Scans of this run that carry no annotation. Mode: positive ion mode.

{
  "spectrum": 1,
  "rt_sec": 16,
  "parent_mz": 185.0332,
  "peaks": [[86.096, 6], [96.865, 7], [98.975, 5], [125.000, 16], [125.016, 6], [126.028, 3], [140.002, 5], [143.018, 6], [160.971, 5], [167.020, 24], [168.004, 9], [168.987, 5], [185.033, 100]]
}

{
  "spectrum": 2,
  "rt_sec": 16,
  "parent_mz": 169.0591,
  "peaks": [[90.057, 4], [109.028, 3], [147.034, 7], [151.048, 45], [152.029, 81], [152.900, 3], [161.047, 4], [169.060, 100]]
}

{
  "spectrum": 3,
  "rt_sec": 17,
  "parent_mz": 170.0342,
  "peaks": [[124.083, 2], [125.088, 1], [142.037, 1], [146.943, 3], [151.047, 5], [152.024, 18], [152.073, 2], [153.006, 1], [153.037, 2], [170.035, 100]]
}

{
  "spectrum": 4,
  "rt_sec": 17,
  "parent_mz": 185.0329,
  "peaks": [[86.096, 36], [100.857, 8], [104.102, 9], [110.079, 8], [116.989, 8], [124.936, 5], [125.001, 100], [126.011, 12], [131.971, 4], [142.072, 3], [143.014, 6], [166.049, 5], [167.025, 12], [181.040, 4], [183.148, 6], [185.034, 46]]
}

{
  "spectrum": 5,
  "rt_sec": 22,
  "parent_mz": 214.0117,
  "peaks": [[76.022, 5], [84.041, 9], [124.997, 7], [130.087, 7], [131.057, 9], [132.075, 6], [154.029, 8], [155.065, 6], [155.971, 7], [183.000, 7], [184.072, 7], [195.068, 8], [197.069, 10], [209.001, 4], [212.100, 6], [214.011, 100]]
}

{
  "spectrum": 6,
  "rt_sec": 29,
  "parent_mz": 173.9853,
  "peaks": [[84.960, 10], [88.040, 7], [97.028, 11], [111.983, 23], [112.979, 10], [132.960, 50], [134.042, 29], [139.002, 5], [141.972, 12], [142.953, 5], [150.973, 22], [155.976, 65], [165.005, 10], [173.982, 100]]
}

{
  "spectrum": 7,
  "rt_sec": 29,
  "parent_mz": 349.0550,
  "peaks": [[97.030, 6], [129.106, 3], [136.061, 36], [137.008, 3], [137.045, 100], [138.050, 13], [204.990, 4], [233.071, 5], [284.985, 4], [290.004, 3], [325.002, 3], [347.004, 4], [349.060, 9]]
}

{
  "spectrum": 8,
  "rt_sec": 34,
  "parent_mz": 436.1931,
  "peaks": [[86.096, 12], [88.038, 9], [102.056, 5], [130.051, 30], [131.056, 5], [132.077, 6], [132.101, 24], [133.052, 7], [148.061, 100], [149.063, 9], [158.045, 28], [195.077, 10], [263.088, 6], [287.084, 10], [305.061, 6], [305.098, 78], [306.098, 7], [361.058, 6]]
}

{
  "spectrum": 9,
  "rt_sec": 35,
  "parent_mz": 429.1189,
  "peaks": [[84.044, 9], [113.035, 11], [130.052, 21], [136.061, 8], [140.013, 5], [177.033, 12], [199.071, 7], [231.047, 15], [235.019, 8], [243.045, 5], [245.078, 5], [276.070, 6], [307.085, 100], [308.090, 30], [355.067, 8], [356.070, 5], [387.048, 5], [409.088, 12]]
}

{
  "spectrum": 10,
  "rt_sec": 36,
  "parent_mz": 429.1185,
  "peaks": [[113.035, 5], [130.051, 19], [131.052, 5], [136.062, 13], [177.031, 11], [231.045, 9], [235.018, 5], [243.045, 5], [307.028, 3], [307.085, 100], [308.087, 14], [355.077, 11], [409.082, 3]]
}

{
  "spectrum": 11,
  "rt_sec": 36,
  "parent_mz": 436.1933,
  "peaks": [[86.094, 5], [130.051, 6], [131.051, 7], [132.078, 9], [136.042, 11], [148.061, 100], [158.046, 11], [176.094, 11], [193.039, 7], [197.982, 6], [227.046, 11], [245.017, 6], [251.999, 6], [261.970, 6], [305.096, 54], [361.065, 14], [373.024, 6], [377.018, 9]]
}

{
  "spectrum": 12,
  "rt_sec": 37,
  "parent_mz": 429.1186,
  "peaks": [[84.046, 7], [113.037, 8], [130.051, 25], [131.048, 3], [136.063, 7], [137.051, 4], [145.063, 5], [179.049, 3], [231.043, 12], [235.021, 3], [243.041, 4], [270.074, 4], [307.086, 100], [308.085, 19], [334.972, 5], [355.077, 4], [356.080, 4], [409.089, 3]]
}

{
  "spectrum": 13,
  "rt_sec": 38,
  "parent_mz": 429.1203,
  "peaks": [[84.045, 7], [113.033, 9], [130.051, 33], [136.061, 12], [158.045, 4], [177.030, 17], [178.021, 4], [179.048, 8], [185.040, 9], [203.138, 5], [231.047, 15], [235.023, 4], [257.079, 6], [298.083, 6], [307.085, 100], [308.088, 21], [309.086, 6], [355.077, 15]]
}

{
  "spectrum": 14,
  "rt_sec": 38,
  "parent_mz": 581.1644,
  "peaks": [[107.995, 6], [130.048, 35], [148.061, 100], [154.052, 5], [158.050, 6], [177.031, 9], [211.068, 6], [231.044, 24], [232.048, 11], [305.098, 77], [306.100, 41], [307.083, 15], [308.092, 7], [343.122, 7], [355.071, 7], [474.943, 6], [484.116, 13], [485.117, 6]]
}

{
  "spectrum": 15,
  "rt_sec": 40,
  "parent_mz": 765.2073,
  "peaks": [[148.060, 12], [199.071, 8], [231.043, 42], [235.018, 12], [289.017, 8], [305.107, 11], [355.078, 32], [409.090, 7], [484.120, 23], [485.123, 11], [538.120, 7], [595.142, 7], [613.160, 100], [614.154, 14], [651.096, 9], [667.079, 14], [668.081, 7], [687.568, 7]]
}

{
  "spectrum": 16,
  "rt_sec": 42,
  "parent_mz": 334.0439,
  "peaks": [[99.055, 10], [130.048, 25], [142.032, 24], [149.061, 9], [171.086, 9], [172.993, 11], [177.033, 9], [181.059, 9], [229.933, 9], [229.984, 10], [231.049, 9], [232.048, 12], [254.020, 11], [283.008, 15], [285.306, 11], [303.042, 12], [326.032, 10], [334.042, 100]]
}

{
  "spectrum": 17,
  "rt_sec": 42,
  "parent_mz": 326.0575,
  "peaks": [[130.050, 42], [137.042, 38], [154.050, 48], [176.961, 42], [184.035, 41], [199.046, 44], [229.051, 45], [230.018, 44], [237.045, 64], [257.074, 95], [258.084, 56], [262.036, 58], [271.032, 41], [295.041, 40], [300.019, 42], [304.044, 45], [318.046, 100], [319.047, 41]]
}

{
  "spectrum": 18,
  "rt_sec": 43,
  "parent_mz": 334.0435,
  "peaks": [[130.052, 17], [136.934, 14], [148.061, 27], [149.063, 13], [152.057, 17], [154.941, 13], [172.954, 17], [177.039, 16], [186.879, 14], [197.011, 15], [243.986, 19], [258.982, 13], [303.030, 21], [317.001, 15], [323.040, 15], [326.034, 21], [327.023, 15], [334.048, 100]]
}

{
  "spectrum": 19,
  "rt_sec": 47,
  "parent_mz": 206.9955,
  "peaks": [[106.982, 8], [125.081, 15], [134.970, 10], [143.003, 10], [146.038, 11], [155.068, 9], [162.028, 12], [164.986, 12], [174.979, 20], [179.007, 10], [181.004, 13], [183.032, 17], [187.938, 6], [193.990, 8], [195.965, 8], [206.998, 100]]
}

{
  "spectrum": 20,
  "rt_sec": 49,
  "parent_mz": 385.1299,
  "peaks": [[88.019, 11], [97.024, 12], [102.061, 13], [134.012, 17], [134.029, 72], [136.063, 100], [198.072, 11], [232.050, 13], [250.076, 40], [252.085, 10], [293.073, 10], [298.047, 13], [301.002, 10], [306.071, 15], [338.087, 10], [339.209, 10], [361.929, 11], [385.131, 55]]
}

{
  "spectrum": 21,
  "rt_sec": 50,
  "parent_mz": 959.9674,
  "peaks": [[335.912, 10], [445.439, 8], [483.798, 10], [608.704, 8], [633.861, 8], [673.431, 9], [682.782, 10], [707.693, 7], [723.768, 9], [769.414, 11], [775.933, 7], [779.675, 12], [847.486, 11], [855.912, 7], [874.639, 7], [921.993, 7], [957.976, 10], [959.969, 100]]
}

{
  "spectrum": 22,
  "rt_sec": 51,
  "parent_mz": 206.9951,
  "peaks": [[74.900, 13], [103.052, 15], [116.964, 10], [132.957, 11], [144.958, 21], [146.976, 14], [150.973, 19], [164.986, 23], [165.011, 14], [176.979, 16], [177.987, 42], [178.076, 9], [183.916, 13], [183.974, 15], [187.979, 18], [193.989, 11], [195.990, 14], [206.997, 100]]
}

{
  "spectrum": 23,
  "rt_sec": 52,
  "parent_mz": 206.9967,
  "peaks": [[85.028, 6], [98.975, 7], [114.991, 6], [115.059, 9], [132.961, 11], [133.884, 6], [133.957, 8], [146.978, 11], [163.984, 7], [164.984, 39], [174.979, 8], [176.983, 16], [177.006, 7], [178.969, 9], [183.025, 12], [184.990, 8], [189.006, 6], [206.995, 100]]
}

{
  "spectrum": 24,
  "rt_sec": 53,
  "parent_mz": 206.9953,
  "peaks": [[98.977, 11], [133.960, 19], [143.004, 10], [143.999, 15], [146.970, 24], [151.974, 9], [160.949, 12], [161.003, 11], [162.965, 10], [163.015, 10], [164.985, 34], [178.970, 8], [178.980, 11], [180.026, 13], [183.037, 6], [189.003, 16], [195.979, 9], [206.997, 100]]
}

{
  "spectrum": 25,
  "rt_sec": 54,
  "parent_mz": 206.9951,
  "peaks": [[98.974, 10], [123.052, 5], [132.955, 5], [134.992, 6], [135.022, 6], [146.916, 6], [158.058, 6], [159.967, 6], [161.033, 9], [162.969, 10], [163.986, 9], [164.018, 9], [164.977, 20], [166.958, 8], [184.991, 12], [189.948, 6], [202.976, 6], [206.994, 100]]
}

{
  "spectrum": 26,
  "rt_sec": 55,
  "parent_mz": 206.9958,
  "peaks": [[102.951, 5], [123.053, 5], [131.950, 5], [133.040, 4], [160.951, 10], [161.010, 6], [163.016, 4], [164.986, 16], [176.960, 5], [176.983, 18], [177.987, 5], [178.984, 5], [184.985, 6], [188.966, 5], [189.170, 7], [197.975, 10], [198.103, 7], [206.993, 100]]
}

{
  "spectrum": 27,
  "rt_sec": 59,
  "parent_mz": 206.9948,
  "peaks": [[98.971, 15], [115.073, 7], [116.986, 7], [128.987, 9], [133.958, 18], [150.969, 26], [157.993, 7], [158.974, 9], [159.946, 10], [161.000, 9], [164.991, 18], [175.121, 7], [181.031, 8], [183.021, 15], [183.931, 12], [189.000, 8], [194.998, 12], [206.994, 100]]
}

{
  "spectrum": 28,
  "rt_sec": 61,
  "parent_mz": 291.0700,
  "peaks": [[129.102, 4], [130.097, 4], [137.033, 4], [143.006, 6], [143.815, 4], [159.027, 100], [160.021, 16], [187.039, 4], [223.064, 9], [233.952, 6], [256.941, 3], [268.879, 3], [291.072, 85]]
}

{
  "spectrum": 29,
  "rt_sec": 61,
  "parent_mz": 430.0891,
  "peaks": [[137.046, 100], [138.047, 7], [208.977, 20], [218.970, 5], [232.026, 21], [250.987, 23], [253.023, 6], [268.989, 5], [269.089, 8], [297.047, 6], [298.045, 8], [299.044, 6], [323.005, 8], [327.005, 51], [328.002, 4], [345.014, 31], [346.014, 5], [359.023, 5]]
}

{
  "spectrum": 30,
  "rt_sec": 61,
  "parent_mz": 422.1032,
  "peaks": [[137.046, 79], [174.993, 12], [193.006, 18], [206.993, 11], [207.994, 6], [208.980, 6], [211.013, 15], [224.039, 100], [250.982, 13], [251.988, 7], [268.994, 10], [290.062, 54], [291.069, 10], [311.029, 23], [329.043, 79], [330.038, 13], [356.084, 41], [379.107, 7]]
}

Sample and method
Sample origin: Mus musculus
Mass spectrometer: maXis
Health: autism spectrum disorder model
Data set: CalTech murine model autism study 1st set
